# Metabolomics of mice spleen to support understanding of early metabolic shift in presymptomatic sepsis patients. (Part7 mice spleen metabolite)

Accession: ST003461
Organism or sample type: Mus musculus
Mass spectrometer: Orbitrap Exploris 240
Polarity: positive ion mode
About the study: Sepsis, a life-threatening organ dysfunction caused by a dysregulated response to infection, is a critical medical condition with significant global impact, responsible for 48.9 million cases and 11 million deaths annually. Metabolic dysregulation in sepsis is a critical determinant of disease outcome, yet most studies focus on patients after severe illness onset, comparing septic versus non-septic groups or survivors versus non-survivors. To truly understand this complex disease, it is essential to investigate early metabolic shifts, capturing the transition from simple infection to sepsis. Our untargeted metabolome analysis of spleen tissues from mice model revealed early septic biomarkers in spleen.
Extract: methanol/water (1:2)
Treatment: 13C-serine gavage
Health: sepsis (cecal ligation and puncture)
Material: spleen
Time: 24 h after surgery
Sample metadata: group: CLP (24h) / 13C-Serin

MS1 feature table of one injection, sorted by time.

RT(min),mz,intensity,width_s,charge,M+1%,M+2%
6.06,377.714,2.9e5,3,-,-,-
6.07,275.100,2.7e6,3,1,14,-
6.07,516.777,2.7e6,3,2,58,-
6.07,633.359,1.7e6,3,3,104,-
6.07,350.171,1.1e6,5,1,19,-
6.07,166.086,1.1e6,3,1,9,-
6.07,260.160,1.1e6,3,-,-,-
6.07,606.877,1.1e6,3,-,-,-
6.07,292.171,1.0e6,3,-,-,-
6.07,116.071,9.7e5,15,-,-,-
6.07,583.336,7.9e5,3,-,-,-
6.07,456.766,7.4e5,3,2,60,-
6.07,643.338,6.6e5,3,-,-,-
6.07,376.724,5.6e5,3,2,40,-
6.07,817.946,5.5e5,3,2,112,-
6.07,207.113,4.4e5,3,-,-,-
6.07,402.235,4.1e5,3,-,-,-
6.07,686.360,3.8e5,4,2,67,-
6.07,416.231,3.6e5,3,-,-,-
6.07,453.258,3.4e5,2,-,-,-
6.07,404.920,2.9e5,3,-,-,-
6.07,346.197,2.8e5,3,-,-,-
6.08,302.111,3.1e6,3,-,-,-
6.08,700.402,2.8e6,5,1,10,-
6.08,543.386,2.7e6,3,1,26,-
6.08,700.733,1.7e6,3,-,-,-
6.08,263.103,1.5e6,3,-,-,-
6.08,302.219,1.4e6,3,-,-,-
6.08,675.726,1.3e6,3,3,87,-
6.08,407.265,1.0e6,5,1,20,-
6.08,638.031,9.5e5,3,3,115,-
6.08,435.271,9.2e5,3,-,-,-
6.08,413.240,8.5e5,3,-,-,-
6.08,701.068,7.4e5,3,-,-,-
6.08,401.714,5.4e5,3,2,40,-
6.08,657.038,4.2e5,3,3,113,-
6.08,135.102,3.8e5,6,-,-,-
6.08,507.297,3.6e5,3,-,-,-
6.08,525.804,3.4e5,4,-,-,-
6.08,331.197,3.3e5,3,-,-,-
6.08,189.123,2.8e5,3,-,-,-
6.08,344.181,2.8e5,5,-,-,-
6.09,584.304,7.7e5,3,-,-,-
6.09,347.208,7.5e5,3,-,-,-
6.09,300.199,7.4e5,3,2,35,-
6.09,743.372,7.4e5,3,1,40,-
6.09,430.266,4.6e5,3,-,-,-
6.09,400.184,3.6e5,4,-,-,-
6.09,464.303,3.2e5,3,-,-,-
6.09,601.790,2.9e5,3,-,-,-
6.09,246.076,2.8e5,3,-,-,-
6.10,630.862,2.6e6,3,2,72,-
6.10,378.202,2.2e6,6,1,23,-
6.10,420.911,2.0e6,3,3,65,-
6.10,314.207,1.3e6,3,1,17,-
6.10,532.254,1.2e6,3,2,58,-
6.10,599.391,1.0e6,4,1,30,-
6.10,419.251,9.8e5,3,-,-,-
6.10,560.366,9.7e5,3,1,30,-
6.10,603.574,9.6e5,3,2,40,-
6.10,758.407,7.8e5,3,3,75,-
6.10,603.323,7.8e5,3,2,104,-
6.10,804.095,7.6e5,3,3,132,-
6.10,318.148,6.8e5,3,-,-,-
6.10,371.229,6.1e5,5,1,21,-
6.10,597.330,4.7e5,3,2,69,-
6.10,279.080,4.0e5,3,-,-,-
6.10,405.727,3.3e5,3,-,-,-
6.10,752.442,3.0e5,4,-,-,-
6.11,359.265,2.5e6,5,1,16,-
6.11,277.118,8.1e5,3,-,-,-
6.11,498.741,6.5e5,3,-,-,-
6.11,185.165,6.3e5,3,-,-,-
6.11,892.317,5.1e5,3,-,-,-
6.11,316.127,4.9e5,3,-,-,-
6.11,449.261,3.9e5,4,-,-,-
6.11,435.224,3.4e5,3,-,-,-
6.11,370.174,3.3e5,3,-,-,-
6.11,743.933,3.2e5,3,-,-,-
6.12,223.108,2.3e6,3,-,-,-
6.12,261.144,2.2e6,3,-,-,-
6.12,525.056,1.8e6,3,2,36,-
6.12,524.806,1.6e6,3,2,86,-
6.12,666.383,8.6e5,3,3,101,-
6.12,375.214,6.9e5,3,-,-,-
6.12,502.289,6.2e5,3,-,-,-
6.12,313.186,5.6e5,3,-,-,-
6.12,892.718,5.2e5,3,-,-,-
6.12,892.518,5.1e5,3,-,-,-
6.12,487.324,4.7e5,3,-,-,-
6.12,545.623,4.6e5,3,-,-,-
6.12,676.357,3.3e5,3,-,-,-
6.12,902.716,3.1e5,3,-,-,-
6.12,892.918,3.1e5,3,-,-,-
6.12,501.246,2.9e5,3,3,88,-
6.13,276.134,1.7e6,4,-,-,-
6.13,310.140,1.2e6,3,-,-,-
6.13,185.071,8.4e5,3,-,-,-
6.13,285.124,6.3e5,3,-,-,-
6.13,225.121,5.4e5,5,-,-,-
